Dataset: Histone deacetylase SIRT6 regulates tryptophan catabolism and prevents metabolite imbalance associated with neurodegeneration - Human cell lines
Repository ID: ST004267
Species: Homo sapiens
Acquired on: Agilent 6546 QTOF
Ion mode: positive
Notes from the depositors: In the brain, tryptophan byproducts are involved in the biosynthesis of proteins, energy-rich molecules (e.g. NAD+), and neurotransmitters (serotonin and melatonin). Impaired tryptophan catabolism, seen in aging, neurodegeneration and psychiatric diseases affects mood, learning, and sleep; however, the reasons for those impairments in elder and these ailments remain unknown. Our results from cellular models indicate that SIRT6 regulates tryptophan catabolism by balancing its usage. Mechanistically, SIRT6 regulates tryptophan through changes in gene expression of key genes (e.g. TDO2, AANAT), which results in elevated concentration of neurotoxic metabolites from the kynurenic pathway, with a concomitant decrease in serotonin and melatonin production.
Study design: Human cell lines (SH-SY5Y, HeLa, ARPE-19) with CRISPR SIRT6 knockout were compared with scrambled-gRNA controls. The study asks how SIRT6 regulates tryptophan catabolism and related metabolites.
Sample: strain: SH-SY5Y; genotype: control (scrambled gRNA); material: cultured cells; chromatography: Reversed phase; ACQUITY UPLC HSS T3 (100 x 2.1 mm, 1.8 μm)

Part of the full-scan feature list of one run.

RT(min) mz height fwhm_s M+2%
10.35 296.146 8.9e4 5 -
10.37 383.251 9.3e4 5 -
10.37 226.180 8.0e4 5 -
10.37 289.248 4.4e4 5 -
10.37 282.146 4.2e4 5 -
10.37 500.184 2.9e4 5 -
10.37 193.120 1.5e4 5 -
10.39 200.237 1.8e4 5 -
10.41 316.247 6.1e4 5 -
10.41 471.183 3.0e4 5 -
10.41 353.229 2.1e4 8 -
10.51 246.152 3.1e4 6 -
10.51 252.193 2.8e4 5 -
10.55 190.126 3.6e4 5 -
10.57 285.130 6.1e4 5 -
10.57 916.398 1.7e4 115 -
10.60 251.161 1.8e4 13 -
10.62 185.165 4.0e4 6 -
10.62 222.146 2.9e4 5 -
10.66 173.165 4.5e4 5 -
10.66 817.053 1.9e4 51 -
10.68 395.615 1.0e5 5 -
10.68 790.223 2.7e4 5 -
10.68 327.214 1.6e4 6 -
10.70 506.171 4.6e4 5 -
10.70 235.130 3.6e4 9 -
10.70 373.219 1.8e4 9 -
10.70 258.206 1.5e4 8 -
10.72 302.115 8.9e4 5 -
10.72 274.084 7.7e4 5 -
10.72 257.057 3.5e4 5 -
10.72 257.172 2.9e4 6 -
10.72 455.224 1.5e4 10 -
10.74 277.128 3.0e4 5 -
10.74 322.185 2.3e4 5 -
10.74 301.198 1.6e4 13 -
10.80 191.164 1.1e5 5 -
10.80 268.190 6.2e4 5 -
10.80 290.172 5.4e4 5 -
10.80 59.049 1.7e4 6 -
10.83 230.247 7.8e4 5 -
10.85 457.131 8.9e4 5 -
10.85 288.289 7.5e4 5 -
10.85 406.202 2.9e4 6 -
10.85 334.294 2.3e4 5 -
10.85 342.263 1.6e4 4 -
10.85 786.934 1.6e4 55 -
10.87 237.157 2.4e4 6 -
10.89 215.175 2.2e4 6 -
10.89 749.676 1.8e4 127 -
10.91 258.206 2.4e4 5 -
10.93 763.345 2.2e4 120 -
10.93 980.502 1.5e4 61 -
10.93 210.185 1.4e4 6 -
10.95 643.224 3.3e4 6 -
10.95 695.386 1.6e4 120 -
10.97 365.277 5.8e4 5 -
10.97 952.965 2.1e4 177 -
11.03 302.305 3.7e4 5 -
11.03 346.331 2.7e4 5 -
11.03 255.158 2.5e4 5 -
11.03 261.109 2.4e4 6 -
11.03 151.112 2.4e4 8 -
11.06 82.022 1.4e4 214 -
11.08 806.939 2.4e4 100 -
11.08 257.172 2.0e4 5 -
11.08 313.198 1.6e4 8 -
11.10 258.279 4.0e4 6 -
11.10 669.203 3.0e4 5 -
11.10 200.237 1.5e4 6 -
11.10 586.646 1.4e4 61 -
11.12 694.383 4.5e4 113 -
11.12 645.323 1.5e4 105 -
11.16 185.153 5.8e4 10 -
11.16 230.211 1.7e4 11 -
11.16 167.143 1.6e4 8 -
11.18 335.105 8.6e4 10 -
11.18 694.884 3.3e4 98 -
11.18 586.312 1.7e4 46 -
11.20 368.168 3.0e4 5 -
11.20 749.342 2.0e4 119 -
11.20 172.169 1.9e4 5 -
11.22 222.170 8.2e4 5 -
11.22 250.201 5.3e4 5 -
11.22 87.044 4.4e4 5 -
11.22 260.167 2.8e4 5 -
11.22 243.099 2.1e4 5 -
11.22 808.929 2.0e4 83 -
11.26 250.177 9.0e4 13 -
11.28 228.195 9.0e4 13 -
11.28 798.439 7.8e4 68 -
11.28 344.279 4.6e4 4 -
11.28 941.975 3.6e4 203 -
11.28 273.253 3.1e4 11 -
11.28 214.252 2.4e4 8 -
11.31 242.284 4.6e4 5 -
11.31 199.180 3.5e4 5 -
11.31 339.177 2.8e4 5 -
11.31 532.629 2.4e4 66 -
11.31 967.982 1.5e4 150 -
11.33 526.290 1.6e4 68 -
11.33 764.014 1.4e4 95 -
11.37 228.268 3.7e4 8 -
11.37 118.094 3.4e4 14 -
11.37 879.466 3.3e4 66 -
11.37 875.396 2.5e4 108 -
11.39 224.146 7.8e4 5 -
11.39 306.170 3.5e4 6 -
11.39 261.112 2.4e4 5 -
11.39 278.138 2.4e4 5 -
11.39 157.122 1.8e4 8 -
11.39 809.935 1.5e4 108 -
11.41 198.185 6.8e4 5 -
11.41 283.094 4.1e4 6 -
11.41 799.445 2.2e4 104 -
11.41 967.481 2.2e4 130 -
11.43 758.348 2.0e4 135 -
11.45 532.294 2.7e4 65 -
11.47 920.996 2.8e4 160 -
11.47 532.963 1.6e4 56 -
11.49 797.938 9.4e4 78 11
11.49 255.159 3.7e4 5 -
11.49 454.154 2.7e4 168 -
11.49 809.430 1.9e4 71 -
11.51 265.141 5.7e4 6 -
11.51 243.158 1.7e4 5 -
11.54 184.169 4.7e4 5 -
11.54 613.664 3.5e4 149 -
11.56 61.039 8.2e4 486 -
11.56 223.063 6.7e4 5 -
11.56 876.064 2.4e4 112 -
11.56 953.466 1.7e4 194 -
11.56 315.213 1.6e4 8 -
11.60 355.245 6.8e4 5 -
11.60 930.482 4.4e4 189 -
11.60 333.263 3.0e4 5 -
11.60 251.173 2.5e4 6 -
11.60 966.979 2.4e4 134 -
11.60 613.999 2.2e4 157 -
11.62 229.191 2.8e4 6 -
11.64 933.507 2.5e4 169 -
11.66 251.125 5.2e4 5 -
11.66 942.477 2.6e4 190 -
11.66 302.305 1.7e4 5 -
11.68 409.178 2.6e4 5 -
11.68 273.091 2.6e4 5 -
11.68 274.092 2.2e4 143 -
11.70 249.206 7.0e4 6 -
11.70 239.164 4.0e4 6 -
11.70 266.232 2.1e4 6 -
11.70 294.263 1.7e4 5 -
11.72 255.159 1.1e5 5 -
11.72 272.187 9.2e4 6 -
11.72 277.140 7.9e4 5 -
11.72 300.216 7.7e4 5 -
11.72 293.113 2.1e4 5 -
11.74 351.214 1.2e5 5 -
11.74 172.169 9.2e4 6 -
11.74 658.237 7.6e4 170 -
11.74 763.035 2.8e4 103 -
11.77 455.383 2.7e4 5 -
11.77 228.195 1.9e4 8 -
11.79 883.468 1.6e4 127 -
11.81 270.315 6.6e4 5 -
11.83 762.701 2.4e4 104 -
11.83 337.234 2.3e4 6 -
11.83 708.398 2.1e4 159 -
11.83 299.182 1.8e4 5 -
11.83 876.399 1.6e4 117 -
11.85 201.185 2.8e4 9 -
11.87 919.993 8.8e4 160 -
11.87 893.481 2.4e4 120 -
11.89 613.330 3.9e4 152 -
11.91 287.244 4.7e4 4 -
11.91 227.211 2.3e4 5 -
11.91 758.014 2.0e4 134 -
11.93 229.119 3.2e4 6 -
11.93 252.195 2.1e4 5 -
11.93 265.105 1.6e4 13 -
11.93 938.993 1.6e4 173 -
11.95 931.486 2.9e4 184 -
11.95 763.368 2.0e4 119 -
11.97 304.175 1.0e5 5 -
11.97 919.491 9.2e4 162 -
11.97 332.206 8.2e4 5 -
11.97 113.060 3.1e4 5 -
11.97 300.289 2.8e4 5 -
11.97 659.240 2.1e4 162 -
11.99 262.143 4.4e4 4 -
11.99 892.978 2.6e4 127 -
12.02 812.452 2.8e4 157 -
12.02 708.900 1.7e4 158 -
12.02 211.169 1.7e4 9 -
12.02 110.008 1.6e4 170 -
12.02 891.970 1.4e4 154 -
12.04 137.132 3.8e4 5 -
12.04 952.464 1.5e4 204 -
12.06 295.187 4.9e4 6 -
12.08 309.203 5.5e4 6 -
12.08 882.966 1.5e4 114 -
